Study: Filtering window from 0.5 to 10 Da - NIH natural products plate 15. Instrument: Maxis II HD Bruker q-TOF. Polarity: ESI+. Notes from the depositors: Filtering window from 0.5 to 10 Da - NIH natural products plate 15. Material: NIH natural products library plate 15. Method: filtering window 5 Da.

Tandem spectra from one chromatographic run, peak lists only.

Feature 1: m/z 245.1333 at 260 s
79.021 16
120.080 100
137.029 23
162.972 22
166.995 25
168.920 45
180.981 16
186.928 51
217.134 23
243.118 36

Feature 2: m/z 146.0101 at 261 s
84.959 22
107.049 28
114.986 26
116.007 68
121.016 25
122.018 48
123.991 100
125.010 42
130.022 52
133.013 92

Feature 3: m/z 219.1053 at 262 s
159.002 7
174.070 12
177.090 13
178.945 14
189.091 29
190.096 8
196.957 11
201.088 9
217.104 15
219.103 100

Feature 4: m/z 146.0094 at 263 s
84.959 27
106.998 11
114.987 11
116.007 27
121.969 10
122.020 15
123.991 100
125.010 20
130.010 20
133.012 15

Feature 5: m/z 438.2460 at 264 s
147.044 53
204.103 100
204.136 4
205.106 17
218.116 11
275.179 4
292.200 45
293.206 11
301.000 3
421.212 7

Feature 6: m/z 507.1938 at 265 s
149.060 26
163.039 100
164.043 12
179.071 8
191.071 12
205.087 4
327.122 20
328.122 8
345.132 45
346.138 10

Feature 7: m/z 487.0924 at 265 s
127.048 8
168.077 7
271.026 8
325.032 20
327.095 8
330.103 10
411.144 8
411.189 14
425.264 12
487.085 100

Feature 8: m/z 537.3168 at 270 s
112.111 5
147.044 56
148.050 9
171.150 8
204.102 100
205.108 14
243.099 9
275.174 25
391.269 64
392.274 10

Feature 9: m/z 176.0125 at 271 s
97.994 5
101.003 100
106.999 6
116.004 38
119.050 8
125.010 19
137.002 16
145.027 5
146.006 53
158.006 5

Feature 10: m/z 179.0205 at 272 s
101.003 100
102.007 2
102.999 4
117.035 7
119.048 3
145.027 6
147.004 3
149.059 9
163.038 13
177.055 47

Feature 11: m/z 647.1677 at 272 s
86.094 13
177.055 11
183.151 9
211.144 9
317.069 6
324.228 63
325.229 29
331.100 100
332.101 16
339.049 25

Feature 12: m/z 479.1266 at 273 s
136.076 7
153.127 21
177.056 100
178.058 13
317.064 67
318.067 15
319.074 10
402.117 10
405.117 11
457.100 15

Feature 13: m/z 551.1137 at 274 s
85.029 4
105.018 3
109.028 6
127.039 10
145.050 4
159.029 8
231.050 3
303.051 100
304.053 20
305.055 3

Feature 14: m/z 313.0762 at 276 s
160.052 17
223.076 31
233.060 15
251.070 90
252.073 17
269.081 100
270.085 21
295.060 67
296.062 13
311.147 19

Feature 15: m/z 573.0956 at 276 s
227.051 24
271.044 78
284.143 31
303.052 22
324.021 23
325.032 100
369.028 21
487.093 19
529.096 86
530.101 22

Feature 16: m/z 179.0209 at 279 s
101.003 23
105.070 4
121.064 3
163.038 2
177.055 100

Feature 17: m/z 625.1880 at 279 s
149.024 18
153.055 17
155.034 13
163.039 19
181.050 100
191.034 28
205.050 14
223.060 98
224.064 12
403.102 21

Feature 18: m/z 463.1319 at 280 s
149.024 28
153.054 16
163.039 18
167.032 11
181.050 100
191.033 15
223.058 32
287.146 33
389.086 12
403.103 18

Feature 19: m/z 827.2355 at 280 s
147.045 25
181.050 17
223.060 20
224.064 12
373.089 13
425.099 10
503.115 40
665.171 100
666.174 40
666.226 7

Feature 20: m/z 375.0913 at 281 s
119.048 2
147.044 40
148.047 3
199.037 100
200.040 12
217.046 6

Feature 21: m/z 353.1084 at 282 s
177.055 100
178.058 11
307.120 3
338.138 47

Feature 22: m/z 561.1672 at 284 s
147.041 19
211.090 14
245.063 72
301.084 13
311.075 89
328.077 15
329.083 100
330.088 15
397.110 14
559.141 16

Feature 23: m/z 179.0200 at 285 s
101.003 100
102.005 4
102.999 7
119.048 4
121.065 3
147.003 2
162.972 2
163.039 6
177.055 63

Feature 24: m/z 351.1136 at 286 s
117.035 2
147.043 48
148.049 3
153.126 3
163.043 2
177.055 100
178.059 11

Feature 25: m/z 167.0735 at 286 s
84.959 16
124.053 9
125.984 7
139.076 100
140.080 8
144.991 12
147.081 13
151.106 10
165.092 11
167.071 51

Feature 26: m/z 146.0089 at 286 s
84.960 17
97.997 14
104.007 18
116.005 35
119.052 31
121.967 14
122.018 41
123.991 100
124.991 23
125.014 18

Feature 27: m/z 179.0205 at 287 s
101.003 100
102.004 2
103.000 4
119.050 7
147.005 4
162.973 3
163.039 12
163.074 3
176.976 2
177.054 39

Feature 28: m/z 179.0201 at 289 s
101.003 100
102.005 4
102.998 5
116.006 2
119.049 5
147.006 3
163.040 7
177.056 20

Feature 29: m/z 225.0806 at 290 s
133.065 2
141.956 4
165.052 2
179.071 22
181.087 4
200.969 2
207.065 100
208.068 15
223.102 3
223.127 6

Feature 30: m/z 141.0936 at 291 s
71.049 14
79.022 50
81.070 17
95.085 88
97.969 13
99.079 41
113.059 39
116.005 100
125.012 32
141.090 51

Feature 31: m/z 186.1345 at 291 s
116.006 9
123.990 13
127.094 50
144.990 18
145.104 62
146.112 10
147.105 8
163.116 100
164.116 27
181.125 7

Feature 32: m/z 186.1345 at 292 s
79.020 10
123.991 10
127.094 47
144.987 17
145.104 64
163.114 100
164.120 17
165.115 10
181.125 14
186.131 17

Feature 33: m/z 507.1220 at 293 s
81.034 3
85.028 2
97.028 3
109.029 9
127.039 9
145.050 3
187.061 15
303.050 100
304.053 19
305.056 3

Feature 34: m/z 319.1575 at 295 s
84.958 5
162.974 100
180.983 58
187.060 4
198.994 16
240.986 41
242.981 4
259.004 5
317.136 14
317.188 4

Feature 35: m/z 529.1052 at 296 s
227.052 40
235.094 88
236.092 22
237.106 22
317.135 52
319.140 41
324.026 42
325.032 100
510.171 21
527.241 27

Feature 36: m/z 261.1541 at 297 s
147.081 16
159.082 27
173.098 26
183.079 25
199.112 39
201.090 33
213.128 18
231.139 14
241.123 36
259.132 100

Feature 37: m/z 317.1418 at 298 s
149.058 16
151.074 8
162.973 100
180.985 72
197.014 5
198.995 10
239.017 5
240.987 53
259.002 9
315.149 9

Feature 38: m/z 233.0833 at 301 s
79.020 21
95.087 21
143.084 21
154.036 17
163.109 33
181.126 19
190.960 16
195.086 19
215.034 30
233.081 100

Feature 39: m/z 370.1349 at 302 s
174.057 5
176.072 8
177.057 7
188.071 12
320.090 18
321.095 8
338.102 100
339.106 17
352.118 65
353.119 16

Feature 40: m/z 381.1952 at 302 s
147.046 15
225.043 34
229.038 9
243.054 65
261.066 79
262.071 11
303.057 100
304.062 13
321.068 61
337.202 12

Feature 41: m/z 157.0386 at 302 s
79.022 100
80.025 4
95.049 8
106.994 4
109.065 23
116.005 7
125.008 6
137.061 15
146.006 5
155.071 25

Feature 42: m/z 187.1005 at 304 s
95.049 14
109.064 47
127.095 10
137.060 52
141.090 10
145.103 18
155.070 53
163.115 23
169.086 100
170.092 11

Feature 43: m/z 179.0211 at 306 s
101.004 100
102.005 3
102.998 8
119.050 6
125.012 3
149.060 4
157.974 2
162.973 4
163.039 12
177.056 10

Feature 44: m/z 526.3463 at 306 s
147.043 8
198.184 36
216.190 9
287.054 100
364.283 8
391.216 9
395.019 12
449.105 38
450.116 13
503.049 15

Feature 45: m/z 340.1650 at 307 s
171.068 7
187.063 2
202.088 100
203.092 15
296.129 5
310.108 3
324.124 28
325.129 11
326.131 2

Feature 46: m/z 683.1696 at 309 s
163.039 100
164.043 29
165.043 9
185.020 8
341.062 14
503.114 19
521.123 39
522.132 10
539.119 8
621.165 13

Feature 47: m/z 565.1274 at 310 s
101.023 6
109.027 8
119.035 9
127.039 15
145.049 7
163.039 25
167.068 5
173.044 9
303.050 100
304.051 22

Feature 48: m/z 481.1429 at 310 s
145.032 8
163.040 100
164.043 16
247.032 7
265.039 13
283.048 41
319.079 9
325.040 71
343.054 37
344.061 13

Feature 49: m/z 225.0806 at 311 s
139.075 3
179.071 59
180.074 6
181.085 7
191.071 7
207.066 100
208.069 12
209.077 3

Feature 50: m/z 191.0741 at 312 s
113.964 37
137.039 22
150.025 69
159.035 27
163.075 24
167.046 53
167.976 27
179.067 25
181.086 40
191.071 100

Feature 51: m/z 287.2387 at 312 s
181.086 10
184.170 100
185.172 9
207.068 3
225.076 3
226.080 3
229.047 4
247.057 17
262.062 5
285.130 9

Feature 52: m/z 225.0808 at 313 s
179.070 54
180.075 6
181.086 36
182.090 5
207.066 100
208.069 14
223.099 3

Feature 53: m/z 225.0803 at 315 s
141.959 5
165.057 4
179.070 58
180.074 8
181.087 49
182.086 4
194.119 11
207.065 100
208.069 14
223.098 9

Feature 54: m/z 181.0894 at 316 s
101.003 100
102.007 4
102.998 5
141.958 16
158.043 5
159.969 7
162.973 5
163.040 16
167.045 4
181.087 13

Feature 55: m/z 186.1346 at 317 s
77.013 9
79.022 14
127.093 28
143.089 21
145.105 64
161.099 26
163.039 54
163.114 100
164.117 10
186.131 15

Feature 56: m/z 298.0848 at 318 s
79.020 10
101.003 100
147.041 10
163.039 31
218.054 10
219.060 9
220.065 98
223.097 31
241.083 9
257.254 10

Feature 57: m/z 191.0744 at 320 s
105.071 1
119.047 1
132.057 1
143.110 1
148.050 4
160.052 2
163.075 17
164.081 3
176.048 2
191.071 100

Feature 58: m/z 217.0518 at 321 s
111.080 39
121.101 37
123.080 36
146.009 55
159.011 39
163.042 56
167.108 64
178.946 73
196.957 100
215.088 41

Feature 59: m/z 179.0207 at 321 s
79.022 3
101.003 100
102.006 3
102.999 5
116.004 2
119.049 5
159.043 15
160.047 3
163.038 13
177.054 9

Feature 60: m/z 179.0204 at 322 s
84.959 3
101.003 100
102.004 4
103.000 3
119.048 7
121.103 3
159.043 14
162.972 4
163.039 13
177.053 6
